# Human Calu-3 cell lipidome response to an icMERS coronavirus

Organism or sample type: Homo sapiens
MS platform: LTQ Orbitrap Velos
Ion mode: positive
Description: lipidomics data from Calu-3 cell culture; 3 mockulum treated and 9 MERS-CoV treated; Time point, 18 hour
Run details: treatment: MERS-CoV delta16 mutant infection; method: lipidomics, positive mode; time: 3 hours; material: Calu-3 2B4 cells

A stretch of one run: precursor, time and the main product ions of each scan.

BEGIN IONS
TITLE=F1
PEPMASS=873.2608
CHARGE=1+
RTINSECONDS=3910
184.0167 100
185.0700 23
599.5822 60
687.8572 55
688.7965 23
771.6910 16
813.7392 76
814.7216 42
854.8752 43
855.8879 34
END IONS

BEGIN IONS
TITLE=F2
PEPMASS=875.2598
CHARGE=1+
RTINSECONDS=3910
146.9817 55
164.0078 23
184.0728 100
274.9677 28
601.5206 17
691.5964 56
692.6009 24
733.6113 30
815.5928 72
816.5990 30
END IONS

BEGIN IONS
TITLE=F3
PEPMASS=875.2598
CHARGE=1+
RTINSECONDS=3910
601.6205 16
689.7631 16
690.7313 7
733.7837 22
734.7815 7
751.5538 6
815.6636 100
816.6879 59
831.8005 20
832.6788 7
END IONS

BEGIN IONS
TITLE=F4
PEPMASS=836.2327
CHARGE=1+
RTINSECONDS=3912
149.0445 44
221.0838 56
223.0801 32
281.0505 44
283.0475 46
343.0143 33
355.0691 55
356.0695 53
357.0668 100
358.0675 40
END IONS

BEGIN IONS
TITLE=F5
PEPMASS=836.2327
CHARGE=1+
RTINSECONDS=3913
281.0563 17
282.0431 12
283.0432 18
355.0962 55
356.1044 53
357.1009 100
358.0735 41
359.1632 30
505.1675 16
792.6282 15
END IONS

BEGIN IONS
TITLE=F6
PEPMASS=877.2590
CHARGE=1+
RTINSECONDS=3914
146.9814 19
184.0727 100
671.6279 8
693.6138 10
694.6148 5
817.6058 18
818.6082 9
END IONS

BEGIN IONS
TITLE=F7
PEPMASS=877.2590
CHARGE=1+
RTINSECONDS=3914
183.9206 8
735.6769 7
817.6647 100
818.6599 52
833.7698 5
END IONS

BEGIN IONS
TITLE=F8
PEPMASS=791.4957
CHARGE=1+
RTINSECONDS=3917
183.9982 20
321.9847 20
417.4614 50
435.4581 100
605.6613 12
606.6317 61
649.7181 21
650.7071 13
773.8445 11
774.5595 11
END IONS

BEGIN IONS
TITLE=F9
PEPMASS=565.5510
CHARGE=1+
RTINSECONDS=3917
155.0283 24
169.0837 26
183.0783 24
239.1478 23
253.1892 39
281.2292 22
291.2606 39
297.2216 51
309.2271 100
565.5550 47
END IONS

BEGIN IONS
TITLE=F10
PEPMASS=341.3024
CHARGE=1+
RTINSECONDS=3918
81.0239 26
95.0402 37
97.0671 37
109.0232 27
111.0217 20
123.0398 21
137.0289 17
249.2868 16
267.2362 54
285.2645 100
END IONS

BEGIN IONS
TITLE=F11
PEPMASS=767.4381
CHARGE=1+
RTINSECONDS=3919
340.0693 24
375.4030 40
393.3869 100
620.6621 10
647.7115 11
668.6581 10
669.5831 20
707.5488 21
749.7347 15
750.4255 23
END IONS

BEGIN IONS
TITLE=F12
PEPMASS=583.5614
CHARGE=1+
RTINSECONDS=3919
313.2609 25
565.5754 100
566.5711 10
END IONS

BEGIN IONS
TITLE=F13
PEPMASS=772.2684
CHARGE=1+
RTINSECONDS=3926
147.0653 14
149.0445 26
184.0728 100
207.0318 21
221.0839 78
225.0423 31
239.0944 16
281.0503 31
295.1024 20
299.0605 14
END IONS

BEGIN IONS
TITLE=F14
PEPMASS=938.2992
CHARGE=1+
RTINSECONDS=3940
237.0787 100
238.0791 27
239.0752 20
311.0970 5
END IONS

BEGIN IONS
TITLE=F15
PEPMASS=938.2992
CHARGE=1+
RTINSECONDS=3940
207.0009 7
237.0428 100
238.0066 31
239.0370 27
311.0818 13
313.0882 7
355.1707 8
357.1406 6
371.1788 12
683.3400 5
END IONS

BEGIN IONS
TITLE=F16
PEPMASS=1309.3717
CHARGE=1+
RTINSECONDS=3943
324.9466 12
355.1627 43
357.0045 12
429.2211 48
430.2481 19
503.1867 26
1260.5243 34
1261.3969 100
1275.3435 12
1293.2318 13
END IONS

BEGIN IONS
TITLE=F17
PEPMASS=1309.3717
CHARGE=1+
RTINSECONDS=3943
355.1503 32
356.1493 11
429.1262 46
430.2102 22
503.2528 11
504.2236 13
1258.7830 20
1260.2855 100
1273.8810 11
1274.5833 16
END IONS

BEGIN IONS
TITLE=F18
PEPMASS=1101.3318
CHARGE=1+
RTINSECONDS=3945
163.0599 5
207.0682 4
223.0632 5
237.0786 100
238.0790 37
239.0751 20
240.0762 4
311.0965 6
END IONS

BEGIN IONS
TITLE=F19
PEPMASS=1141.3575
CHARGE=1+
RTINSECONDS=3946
283.2124 27
490.4944 34
633.7363 30
865.6941 39
984.8837 28
1082.5042 82
1106.9154 32
1122.5641 35
1124.1428 94
1125.2031 100
END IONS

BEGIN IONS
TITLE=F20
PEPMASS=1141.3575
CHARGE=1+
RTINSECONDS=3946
817.9047 26
943.9806 26
1014.1769 34
1053.1149 29
1080.9333 26
1081.9730 54
1083.0844 30
1105.9875 25
1123.1130 100
1123.9873 68
END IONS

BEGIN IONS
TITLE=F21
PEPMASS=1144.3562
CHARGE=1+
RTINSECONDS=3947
490.4576 64
499.3003 33
520.4176 39
528.2894 35
555.5081 46
620.9399 48
1054.3995 31
1057.2214 25
1126.0171 77
1127.1649 100
END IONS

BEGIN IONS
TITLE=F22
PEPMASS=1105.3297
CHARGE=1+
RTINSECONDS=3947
163.0601 7
207.0681 5
223.0637 5
237.0788 100
238.0793 50
239.0753 49
240.0766 13
311.0971 5
313.0945 4
END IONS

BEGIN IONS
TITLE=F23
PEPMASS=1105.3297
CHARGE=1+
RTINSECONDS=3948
1056.2158 100
END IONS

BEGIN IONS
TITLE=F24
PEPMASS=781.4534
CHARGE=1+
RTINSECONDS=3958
340.0049 18
389.4323 42
407.4239 100
763.6793 7
764.4391 18
END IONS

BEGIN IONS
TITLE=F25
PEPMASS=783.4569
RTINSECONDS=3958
339.9975 17
389.4696 44
390.4536 26
391.4550 28
407.4510 100
409.4954 75
723.5472 83
724.6104 34
765.8993 32
766.5557 26
END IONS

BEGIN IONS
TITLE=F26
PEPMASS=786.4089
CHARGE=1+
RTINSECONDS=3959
183.9910 55
339.3475 11
364.2766 10
392.3282 100
395.3958 31
420.3522 17
448.4075 57
474.3874 12
476.3978 8
768.7314 26
END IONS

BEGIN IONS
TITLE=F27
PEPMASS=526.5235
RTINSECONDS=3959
268.2990 75
269.3023 94
270.3053 17
272.2938 11
296.3302 63
297.3335 100
298.3371 22
301.3284 11
507.5674 77
508.5710 42
END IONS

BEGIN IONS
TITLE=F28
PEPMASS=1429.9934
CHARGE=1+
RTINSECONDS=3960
905.9839 4
906.8461 7
1309.0823 15
1397.0426 100
1397.8341 5
END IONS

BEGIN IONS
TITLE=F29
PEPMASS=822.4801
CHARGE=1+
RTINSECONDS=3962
183.9995 100
681.7416 6
724.6840 5
763.5854 55
779.6830 26
804.8223 12
END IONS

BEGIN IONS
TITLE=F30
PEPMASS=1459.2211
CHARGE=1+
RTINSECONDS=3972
575.6473 42
839.5131 26
853.6107 66
867.5718 42
871.5496 89
881.7347 20
885.6617 100
1235.3883 19
1337.0897 25
1411.1581 26
END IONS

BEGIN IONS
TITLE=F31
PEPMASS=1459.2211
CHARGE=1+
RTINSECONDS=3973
871.5524 15
885.4974 16
1248.1387 24
1322.0774 34
1335.2000 19
1336.1224 100
1352.1219 24
1410.0746 42
1424.0479 39
1426.2281 13
END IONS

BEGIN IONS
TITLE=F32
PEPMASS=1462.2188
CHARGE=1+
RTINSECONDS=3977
587.5676 36
589.6549 22
601.6832 36
861.4921 100
863.5809 37
873.6326 60
875.5557 61
887.5465 32
1325.1047 23
1413.1011 37
END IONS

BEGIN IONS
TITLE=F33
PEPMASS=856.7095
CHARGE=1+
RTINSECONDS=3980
183.9527 100
184.8896 5
715.6740 32
838.7693 5
END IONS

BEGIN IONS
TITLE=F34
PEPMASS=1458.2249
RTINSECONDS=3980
1159.1156 8
1233.0706 13
1247.1682 22
1321.1130 54
1335.0891 100
1351.0416 21
1409.1207 46
1423.0658 15
1425.0994 13
1441.0223 9
END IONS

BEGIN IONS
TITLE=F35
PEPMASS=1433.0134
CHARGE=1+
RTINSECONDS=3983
575.5390 37
845.3297 36
850.5936 82
857.5184 44
858.5692 100
871.5637 46
1373.1370 35
1403.1676 43
1414.2228 93
1415.2146 92
END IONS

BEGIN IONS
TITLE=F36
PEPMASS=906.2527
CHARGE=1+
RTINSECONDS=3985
149.0445 34
184.0729 49
221.0839 74
225.0423 26
281.0504 57
299.0608 27
341.0170 95
355.0689 100
359.0276 42
429.0876 34
END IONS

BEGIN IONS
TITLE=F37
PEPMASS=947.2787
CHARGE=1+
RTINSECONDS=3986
665.5159 21
865.0257 55
866.0995 21
886.7330 21
887.8783 33
888.8002 20
911.8005 21
928.7322 100
929.7497 21
930.9056 25
END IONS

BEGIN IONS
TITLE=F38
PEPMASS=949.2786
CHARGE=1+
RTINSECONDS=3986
429.2938 27
603.6718 22
866.7343 49
874.7554 29
888.7070 66
895.1579 28
913.8178 53
919.0218 26
930.9645 100
931.8505 69
END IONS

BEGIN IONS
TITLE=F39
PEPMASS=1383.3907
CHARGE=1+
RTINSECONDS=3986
341.0432 22
355.1551 55
356.1540 30
429.1168 67
430.1404 42
503.2566 36
1333.6877 35
1334.9097 100
1335.5264 81
1349.3986 42
END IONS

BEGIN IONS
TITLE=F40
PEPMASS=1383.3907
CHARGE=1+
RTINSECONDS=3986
355.1547 51
356.1124 30
429.0729 73
430.2130 34
503.2886 27
504.1595 24
1295.0564 12
1333.5632 49
1334.3591 100
1348.4387 39
END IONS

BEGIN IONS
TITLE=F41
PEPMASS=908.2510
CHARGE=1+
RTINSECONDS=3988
149.0443 59
221.0836 95
225.0420 42
281.0498 63
341.0164 99
343.0143 52
355.0684 100
356.0689 45
357.0666 51
359.0273 45
END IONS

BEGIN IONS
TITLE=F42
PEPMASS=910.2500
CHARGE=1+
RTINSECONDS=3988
149.0444 70
221.0838 100
223.0803 51
281.0501 59
283.0472 50
341.0167 58
343.0145 92
355.0688 67
356.0694 63
357.0665 91
END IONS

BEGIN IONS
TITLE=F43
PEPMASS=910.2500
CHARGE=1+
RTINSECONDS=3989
342.9808 24
355.0685 33
356.0865 31
357.0694 51
358.0747 21
429.1071 47
430.1217 52
431.0793 100
432.0851 50
433.0811 41
END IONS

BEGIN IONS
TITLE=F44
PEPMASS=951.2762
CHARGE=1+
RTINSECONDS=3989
546.5352 39
667.7312 27
690.1073 22
862.8577 33
865.8057 71
866.8320 34
867.9855 23
891.9127 63
932.8352 57
933.9521 100
END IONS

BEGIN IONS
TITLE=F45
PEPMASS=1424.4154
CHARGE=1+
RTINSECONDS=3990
95.0849 6
256.9583 13
265.2521 6
274.9682 100
275.9721 5
549.4861 11
575.5021 36
576.5051 22
577.5163 8
603.5334 9
END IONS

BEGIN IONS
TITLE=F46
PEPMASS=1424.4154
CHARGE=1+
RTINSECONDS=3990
549.5089 14
575.5198 36
576.5315 20
577.5463 19
603.5568 14
823.4673 32
849.4714 100
850.5192 69
851.5198 50
877.5371 37
END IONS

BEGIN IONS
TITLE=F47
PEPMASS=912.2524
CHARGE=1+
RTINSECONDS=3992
149.0445 58
221.0840 76
223.0804 68
283.0474 64
343.0146 100
344.0150 63
357.0668 100
358.0674 59
359.0634 54
361.0257 50
END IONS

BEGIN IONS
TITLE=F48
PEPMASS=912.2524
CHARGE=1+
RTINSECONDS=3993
342.9808 11
357.0471 21
358.0471 14
359.0232 14
430.0870 14
431.0756 36
432.0861 29
433.0883 34
434.0796 13
912.2620 100
END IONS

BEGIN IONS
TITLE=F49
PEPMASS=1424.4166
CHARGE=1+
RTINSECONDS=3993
176.9921 4
256.9581 12
274.9684 100
547.4724 5
549.4868 11
575.5021 65
576.5010 5
601.5187 10
603.5334 7
END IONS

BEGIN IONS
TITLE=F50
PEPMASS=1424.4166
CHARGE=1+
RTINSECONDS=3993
575.5302 31
576.5317 10
601.6316 6
821.5269 9
823.5217 13
849.4900 100
850.5128 27
875.4995 16
876.5614 7
877.5337 10
END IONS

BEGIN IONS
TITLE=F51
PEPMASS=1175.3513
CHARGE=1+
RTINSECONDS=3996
237.0784 100
238.0795 24
239.0745 16
683.3901 6
683.6380 5
806.2031 5
895.4844 5
904.6235 5
950.9998 7
1067.9785 5
END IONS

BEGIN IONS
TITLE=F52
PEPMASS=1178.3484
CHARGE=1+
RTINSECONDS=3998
144.9753 5
237.0784 100
238.0796 33
239.0751 32
314.6943 5
407.9703 5
556.1942 5
671.7930 5
884.8875 5
963.5798 5
END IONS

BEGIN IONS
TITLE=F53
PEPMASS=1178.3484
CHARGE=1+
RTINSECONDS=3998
1128.0510 5
1128.7166 21
1129.3655 100
END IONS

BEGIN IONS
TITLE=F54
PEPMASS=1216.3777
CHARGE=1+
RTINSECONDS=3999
574.5833 52
604.4441 41
684.9431 38
732.5797 43
965.1616 46
1028.9348 42
1140.0161 46
1158.0811 80
1199.2646 100
1200.2292 51
END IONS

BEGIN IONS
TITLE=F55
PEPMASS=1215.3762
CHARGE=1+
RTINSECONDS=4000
476.4072 47
590.5823 48
901.8854 42
965.2042 55
1059.3660 54
1113.2797 49
1128.5284 52
1141.9584 48
1158.7985 90
1198.0800 100
END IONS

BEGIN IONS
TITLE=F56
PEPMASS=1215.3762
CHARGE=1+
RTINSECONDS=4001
634.4200 32
1117.3861 47
1127.2844 30
1143.2224 38
1158.5487 39
1185.8701 29
1197.0620 100
1198.0138 78
1199.5415 60
1206.0297 29
END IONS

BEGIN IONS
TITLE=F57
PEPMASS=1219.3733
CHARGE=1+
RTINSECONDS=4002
498.2230 36
742.8452 61
814.7052 42
881.5804 45
912.0014 33
970.2583 38
1057.1383 52
1131.2722 92
1143.2469 69
1201.6688 100
END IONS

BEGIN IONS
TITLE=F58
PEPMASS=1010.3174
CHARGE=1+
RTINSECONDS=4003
237.0513 100
311.1228 17
355.1010 12
371.1337 10
429.0964 8
445.1815 7
459.1895 8
607.2689 7
681.3382 6
992.0119 7
END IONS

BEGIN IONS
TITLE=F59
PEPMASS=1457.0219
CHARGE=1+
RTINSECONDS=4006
601.7261 67
602.8325 77
603.6028 73
604.6740 100
851.5482 62
853.5383 82
854.5736 73
879.6311 77
880.6686 93
881.6257 68
END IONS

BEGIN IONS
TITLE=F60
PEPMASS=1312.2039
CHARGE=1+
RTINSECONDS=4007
1190.3701 6
1191.1837 22
1279.1217 100
1294.5765 5
1295.2953 10
END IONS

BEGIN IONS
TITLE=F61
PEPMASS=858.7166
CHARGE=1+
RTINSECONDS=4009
184.0188 100
185.0254 23
186.0175 8
END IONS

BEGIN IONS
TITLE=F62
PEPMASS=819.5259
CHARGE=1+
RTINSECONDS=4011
183.9698 22
322.0274 16
445.4966 62
463.4819 100
634.7086 6
673.7181 32
695.7182 34
800.9282 6
801.9563 12
802.6255 9
END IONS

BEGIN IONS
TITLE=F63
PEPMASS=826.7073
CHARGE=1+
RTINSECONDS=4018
101.0592 12
111.0435 22
129.0542 16
146.9814 12
184.0727 68
185.0803 11
441.3197 17
551.5011 100
553.4439 33
767.5903 22
END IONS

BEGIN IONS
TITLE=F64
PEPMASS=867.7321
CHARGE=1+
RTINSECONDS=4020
146.9815 33
184.0728 100
185.0765 8
684.6604 97
808.6529 50
END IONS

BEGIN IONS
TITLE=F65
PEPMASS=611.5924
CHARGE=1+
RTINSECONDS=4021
149.0444 66
221.0835 100
266.9982 64
267.9981 43
281.0497 58
285.0085 72
286.0092 50
355.0691 64
356.0696 87
401.9829 44
END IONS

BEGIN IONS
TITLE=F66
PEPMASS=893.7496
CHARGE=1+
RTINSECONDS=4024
141.8567 5
184.0727 100
233.2239 5
277.0357 5
437.9561 5
464.9619 5
536.1079 5
601.5572 5
720.1179 5
740.3574 5
END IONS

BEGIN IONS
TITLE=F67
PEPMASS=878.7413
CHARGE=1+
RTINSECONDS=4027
97.1006 6
111.1164 4
146.9814 36
184.0727 100
603.5328 8
673.6465 27
695.6284 23
819.6215 55
820.6241 5
END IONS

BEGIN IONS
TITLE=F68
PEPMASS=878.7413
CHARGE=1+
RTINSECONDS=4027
579.5642 65
603.6423 100
819.6944 43
861.7859 7
END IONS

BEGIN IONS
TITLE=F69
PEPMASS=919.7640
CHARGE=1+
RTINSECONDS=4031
91.9707 4
146.9811 10
184.0727 100
355.0536 5
567.7350 5
639.1412 23
715.6559 7
737.6376 6
826.0958 5
832.5834 5
END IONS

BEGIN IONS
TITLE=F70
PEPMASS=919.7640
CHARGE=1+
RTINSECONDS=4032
550.6397 29
639.3260 39
831.6542 36
832.6373 45
859.6813 75
860.7773 100
861.8138 45
901.0839 36
901.8902 75
902.8400 36
END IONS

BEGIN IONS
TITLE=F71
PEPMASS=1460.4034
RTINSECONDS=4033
576.1628 33
857.5790 42
859.5074 35
880.7550 34
885.5999 34
1235.1494 30
1337.2140 100
1401.2216 41
1411.1373 74
1442.3550 60
END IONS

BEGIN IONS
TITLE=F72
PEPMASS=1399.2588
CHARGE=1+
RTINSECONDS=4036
823.5547 21
851.5519 30
1189.1979 28
1263.1096 25
1276.4331 31
1277.2003 100
1293.1892 38
1351.2280 25
1365.2550 23
1367.0271 13
END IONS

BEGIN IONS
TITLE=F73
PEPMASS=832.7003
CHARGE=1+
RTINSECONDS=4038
183.9965 100
184.9978 22
185.9968 6
355.0766 10
691.7591 19
773.6243 4
814.8842 6
END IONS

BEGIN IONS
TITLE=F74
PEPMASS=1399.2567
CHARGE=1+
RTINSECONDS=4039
823.4408 16
851.5419 14
1174.0669 11
1188.0846 21
1262.0969 21
1275.3368 21
1276.1340 100
1292.0308 27
1350.0499 24
1364.1700 20
END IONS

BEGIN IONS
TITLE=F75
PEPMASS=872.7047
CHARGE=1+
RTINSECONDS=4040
184.0375 100
687.7755 17
813.0481 4
813.7749 7
854.1271 7
854.9293 12
855.8046 6
END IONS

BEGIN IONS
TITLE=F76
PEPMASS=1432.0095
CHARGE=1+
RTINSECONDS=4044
578.6072 35
579.7147 36
580.6202 21
851.5869 23
852.7083 60
853.6461 100
854.5688 85
855.6057 46
857.5358 24
1413.3572 27
END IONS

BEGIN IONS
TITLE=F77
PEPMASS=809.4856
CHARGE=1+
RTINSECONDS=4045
339.9562 13
417.4710 49
435.4222 100
792.4008 14
END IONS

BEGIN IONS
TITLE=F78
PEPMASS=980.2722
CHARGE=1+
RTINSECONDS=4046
147.0652 30
149.0445 49
221.0838 82
225.0423 33
281.0503 100
299.0607 44
341.0169 90
355.0688 79
359.0275 43
415.0356 36
END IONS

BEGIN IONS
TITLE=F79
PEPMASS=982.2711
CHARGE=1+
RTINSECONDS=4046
147.0652 49
149.0444 76
207.0315 33
221.0836 88
225.0423 51
281.0502 100
283.0472 31
299.0605 42
341.0168 69
359.0274 33
END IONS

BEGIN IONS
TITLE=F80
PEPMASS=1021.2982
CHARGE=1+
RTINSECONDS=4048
451.5054 55
658.6879 61
659.7267 93
764.9235 74
894.0242 61
903.8486 73
959.4615 78
961.3577 55
1003.0771 100
1004.1434 55
END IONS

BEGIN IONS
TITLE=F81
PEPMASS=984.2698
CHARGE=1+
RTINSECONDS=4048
149.0444 86
221.0837 100
281.0503 89
282.0505 49
283.0477 67
341.0161 68
342.0171 51
343.0145 71
355.0693 51
357.0664 64
END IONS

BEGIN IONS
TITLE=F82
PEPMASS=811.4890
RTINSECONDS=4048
340.0015 17
342.0659 13
417.5084 48
419.5121 42
435.4905 100
436.5284 79
751.7259 24
752.7189 18
793.7745 17
794.5397 26
END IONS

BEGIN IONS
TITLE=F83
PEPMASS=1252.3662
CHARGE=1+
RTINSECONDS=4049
149.0440 4
163.0597 5
207.0674 6
223.0641 11
237.0784 100
238.0789 31
239.0749 31
END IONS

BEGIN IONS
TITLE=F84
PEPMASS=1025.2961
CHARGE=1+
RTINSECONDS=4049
233.2472 25
571.7557 24
656.0702 31
753.4976 24
852.8247 24
964.4931 42
994.8065 29
1007.0936 100
1007.8085 51
1011.7859 54
END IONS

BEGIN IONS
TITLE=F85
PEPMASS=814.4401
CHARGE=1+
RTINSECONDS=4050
184.0726 100
339.2881 49
395.3506 8
423.3816 21
451.4130 5
476.3842 9
814.4429 41
END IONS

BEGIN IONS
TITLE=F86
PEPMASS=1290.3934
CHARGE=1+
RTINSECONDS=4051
605.5781 38
709.0075 42
745.5005 41
839.7911 37
1131.0149 43
1161.4327 42
1231.4579 39
1255.3029 38
1273.2689 100
1274.1354 52
END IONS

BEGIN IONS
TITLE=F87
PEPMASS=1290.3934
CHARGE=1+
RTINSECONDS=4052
702.8186 30
926.0959 43
1005.9507 46
1151.2974 54
1213.2125 37
1221.2333 40
1230.8473 100
1252.1256 64
1272.4216 46
1273.4309 39
END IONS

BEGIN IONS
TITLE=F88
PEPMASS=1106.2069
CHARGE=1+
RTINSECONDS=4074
296.3308 6
297.3340 4
552.6075 59
553.6102 100
554.6127 47
555.6149 6
END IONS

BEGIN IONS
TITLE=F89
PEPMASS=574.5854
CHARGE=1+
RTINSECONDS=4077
95.0849 2
321.2990 49
322.3054 9
559.5647 3
574.5875 100
END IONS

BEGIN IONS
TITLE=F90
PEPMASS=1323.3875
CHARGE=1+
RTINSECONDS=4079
163.0602 5
207.0684 8
223.0632 7
237.0785 100
238.0790 18
239.0751 11
311.0966 5
END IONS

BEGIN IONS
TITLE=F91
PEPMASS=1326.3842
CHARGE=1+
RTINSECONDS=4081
163.0605 5
207.0677 7
223.0632 9
237.0787 100
238.0791 30
239.0752 25
311.0969 6
END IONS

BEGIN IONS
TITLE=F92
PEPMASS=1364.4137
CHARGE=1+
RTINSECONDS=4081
552.8589 32
813.7437 42
895.0105 27
1091.1383 30
1202.3322 48
1274.2727 34
1277.4583 31
1305.1366 51
1307.4602 32
1348.1476 100
END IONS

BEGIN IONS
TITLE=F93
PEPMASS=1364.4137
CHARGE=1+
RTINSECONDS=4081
575.6450 35
593.5705 22
720.5590 23
812.2245 18
827.5153 19
1033.9594 20
1094.1748 23
1120.5076 17
1304.0056 23
1346.3073 100
END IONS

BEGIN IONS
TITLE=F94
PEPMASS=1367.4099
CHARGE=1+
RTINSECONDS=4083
640.7041 22
1112.3430 32
1121.6079 28
1173.4368 36
1208.4717 28
1256.8190 30
1263.3798 23
1323.0209 35
1349.3152 100
1351.1135 80
END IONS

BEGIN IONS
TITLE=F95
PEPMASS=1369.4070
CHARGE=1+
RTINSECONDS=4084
816.8800 26
817.7611 100
1194.9840 28
1262.2101 26
1281.1881 53
1309.0940 37
1336.3282 38
1350.4449 33
1351.3896 58
1352.2023 36
END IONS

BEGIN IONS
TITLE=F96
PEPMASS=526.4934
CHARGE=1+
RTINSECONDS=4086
508.5812 100
END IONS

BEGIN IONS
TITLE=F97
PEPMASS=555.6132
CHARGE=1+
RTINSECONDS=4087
296.4224 12
297.4029 26
298.4182 16
536.7239 100
END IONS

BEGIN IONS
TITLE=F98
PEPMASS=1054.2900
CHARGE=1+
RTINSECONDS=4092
147.0653 33
149.0445 57
221.0839 100
225.0424 37
281.0503 90
282.0507 33
299.0608 42
341.0167 64
355.0688 96
356.0696 49
END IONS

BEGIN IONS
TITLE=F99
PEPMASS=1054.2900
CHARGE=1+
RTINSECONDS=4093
147.0652 28
149.0444 46
221.0838 90
225.0422 35
281.0502 90
299.0606 40
341.0168 67
355.0686 100
359.0273 31
415.0354 32
END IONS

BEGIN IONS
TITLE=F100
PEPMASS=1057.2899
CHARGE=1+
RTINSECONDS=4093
149.0445 69
221.0839 100
281.0503 86
282.0511 44
299.0607 42
341.0168 52
342.0173 40
355.0690 76
356.0694 51
357.0669 47
END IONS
